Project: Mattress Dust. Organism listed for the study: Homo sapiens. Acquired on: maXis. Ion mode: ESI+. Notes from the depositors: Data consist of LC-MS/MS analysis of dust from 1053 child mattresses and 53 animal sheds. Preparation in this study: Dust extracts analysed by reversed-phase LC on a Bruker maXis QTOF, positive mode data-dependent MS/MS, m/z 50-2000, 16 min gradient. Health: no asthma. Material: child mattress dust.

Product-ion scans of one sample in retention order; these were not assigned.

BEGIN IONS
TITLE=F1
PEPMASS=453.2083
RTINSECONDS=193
393.2079 32
394.2100 7
451.2121 100
453.2138 24
END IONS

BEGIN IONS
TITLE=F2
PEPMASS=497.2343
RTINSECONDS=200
495.2424 13
497.2350 100
END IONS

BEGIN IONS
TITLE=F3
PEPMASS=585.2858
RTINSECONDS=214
583.2856 5
585.2861 100
END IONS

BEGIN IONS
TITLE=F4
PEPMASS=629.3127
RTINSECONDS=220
627.3109 6
629.3135 100
END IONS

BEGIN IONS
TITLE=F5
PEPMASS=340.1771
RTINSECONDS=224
234.0729 100
337.6677 85
338.1724 74
END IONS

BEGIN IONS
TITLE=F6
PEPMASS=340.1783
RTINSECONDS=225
189.0472 40
234.0704 49
277.0965 36
321.1220 37
340.1782 100
END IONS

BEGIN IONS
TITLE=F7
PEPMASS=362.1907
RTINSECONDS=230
111.0398 9
133.0861 8
174.0738 11
189.0462 12
205.0893 11
228.1181 8
233.0727 14
234.0710 8
235.0731 10
237.0659 8
277.0904 9
303.1356 8
337.6740 9
359.6858 24
360.1839 21
362.1900 100
END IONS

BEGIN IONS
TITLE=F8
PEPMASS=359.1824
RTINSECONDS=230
100.9905 19
133.0862 24
145.0189 29
152.0623 16
161.0611 24
174.0724 31
177.1128 25
183.0742 42
189.0455 49
196.0850 47
205.0894 20
207.0535 42
216.1255 22
218.0995 41
233.0692 58
234.0761 19
240.1130 25
251.0818 41
259.0869 27
262.1239 33
271.1345 26
277.0955 70
278.1017 17
293.1441 26
315.1525 26
321.1221 41
337.1667 53
337.6742 25
359.1836 100
END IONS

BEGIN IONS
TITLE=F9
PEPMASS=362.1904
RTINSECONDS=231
207.0582 23
359.6784 24
362.1886 100
END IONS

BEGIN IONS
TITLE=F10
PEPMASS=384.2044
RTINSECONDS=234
100.9892 3
111.0393 3
133.0884 3
174.0730 3
177.1104 4
196.0871 3
205.0901 3
233.0671 5
277.0923 5
381.2006 3
381.6938 6
382.1931 3
384.2039 100
END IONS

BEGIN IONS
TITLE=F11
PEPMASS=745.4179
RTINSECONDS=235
133.0863 1
745.4180 100
END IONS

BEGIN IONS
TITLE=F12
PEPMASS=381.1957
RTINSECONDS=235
133.0884 14
145.0156 10
161.0664 13
163.0259 9
174.0735 15
177.1127 16
189.0463 29
196.0875 16
205.0896 9
207.0522 15
218.1004 18
227.0540 11
233.0706 29
240.1127 9
245.0680 11
251.0798 10
271.1311 11
277.0975 22
321.1218 13
337.6697 15
359.1796 21
365.1519 14
381.1949 100
END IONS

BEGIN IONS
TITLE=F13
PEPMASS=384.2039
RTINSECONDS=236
227.0611 11
245.0693 14
381.6978 16
382.2221 11
384.2013 100
END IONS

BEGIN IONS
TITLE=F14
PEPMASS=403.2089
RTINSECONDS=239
145.0170 14
177.1116 26
189.0476 21
196.0877 11
233.0692 31
240.1095 12
259.0873 13
277.0939 29
365.1395 10
381.1890 17
403.2071 100
END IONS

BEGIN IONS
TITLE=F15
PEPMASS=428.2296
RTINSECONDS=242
133.0861 4
144.0806 3
166.0914 2
233.0708 3
262.1272 2
277.0954 3
425.2164 6
425.7178 5
426.2363 2
428.2289 100
END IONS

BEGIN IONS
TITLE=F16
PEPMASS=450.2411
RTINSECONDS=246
133.0877 11
144.0774 6
177.1093 5
189.0454 3
233.0654 3
251.0804 3
262.1246 3
277.0991 5
419.2286 4
447.2316 6
447.7391 8
448.2372 11
450.2427 100
END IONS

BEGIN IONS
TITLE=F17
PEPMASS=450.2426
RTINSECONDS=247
133.0864 4
177.1112 6
189.0427 3
233.0710 5
251.0757 3
277.0940 5
447.2350 3
447.7352 10
448.2442 4
448.7380 3
450.2439 100
END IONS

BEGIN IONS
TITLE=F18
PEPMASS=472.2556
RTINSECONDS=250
133.0861 5
144.0771 8
177.1125 5
221.1435 2
284.1295 2
469.2433 5
469.7470 10
470.2399 4
472.2545 100
END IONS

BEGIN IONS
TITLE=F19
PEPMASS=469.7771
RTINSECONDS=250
133.0892 76
144.0766 100
177.1144 85
196.0855 58
221.1408 66
251.0822 63
262.1220 68
447.2353 68
END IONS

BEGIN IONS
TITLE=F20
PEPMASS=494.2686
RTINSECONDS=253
133.0892 7
144.0760 3
166.0897 3
177.1140 5
189.0370 2
196.0859 2
469.7445 2
491.2629 8
491.7646 6
492.2627 3
494.2694 100
END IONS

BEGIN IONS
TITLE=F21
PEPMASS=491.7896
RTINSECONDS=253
102.0696 44
133.0871 100
144.0765 50
166.0928 44
177.1147 72
419.2258 43
END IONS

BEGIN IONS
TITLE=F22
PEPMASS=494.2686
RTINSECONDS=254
133.0860 100
491.2556 72
END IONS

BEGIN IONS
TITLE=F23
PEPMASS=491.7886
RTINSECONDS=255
133.0870 87
144.0759 57
177.1152 99
233.0624 100
277.0919 61
END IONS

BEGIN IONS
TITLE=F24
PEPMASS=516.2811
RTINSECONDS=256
133.0860 8
144.0773 6
166.0901 5
177.1150 3
277.0955 2
491.2529 2
513.2687 12
513.7742 5
514.2748 4
516.2808 100
END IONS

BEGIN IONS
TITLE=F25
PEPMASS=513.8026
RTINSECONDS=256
133.0861 100
144.0764 56
166.0915 63
174.0692 33
177.1103 76
188.1095 48
189.0444 29
463.2549 31
511.3869 28
END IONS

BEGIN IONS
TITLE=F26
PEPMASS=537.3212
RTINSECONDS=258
133.0870 25
144.0771 18
166.0883 21
177.1153 10
188.1027 8
221.1415 7
233.0709 8
284.1342 6
375.1934 7
535.2831 28
535.7883 22
537.3241 100
END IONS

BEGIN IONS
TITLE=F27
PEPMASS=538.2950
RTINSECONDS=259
133.0877 5
144.0794 5
177.1139 3
240.1070 3
277.0937 3
535.2869 5
535.7827 7
536.2870 2
538.2955 100
END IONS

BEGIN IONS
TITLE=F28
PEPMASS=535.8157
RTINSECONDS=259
133.0871 100
134.0922 45
144.0741 92
177.1109 95
262.1242 42
END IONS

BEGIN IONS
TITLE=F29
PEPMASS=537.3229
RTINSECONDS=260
102.0698 4
124.0793 4
133.0878 5
144.0757 4
177.1158 4
537.3234 100
END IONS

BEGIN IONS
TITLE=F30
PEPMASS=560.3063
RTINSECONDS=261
133.0860 2
144.0779 4
166.0924 2
177.1126 2
221.1395 2
557.3055 4
557.8024 4
558.2969 2
560.3085 100
END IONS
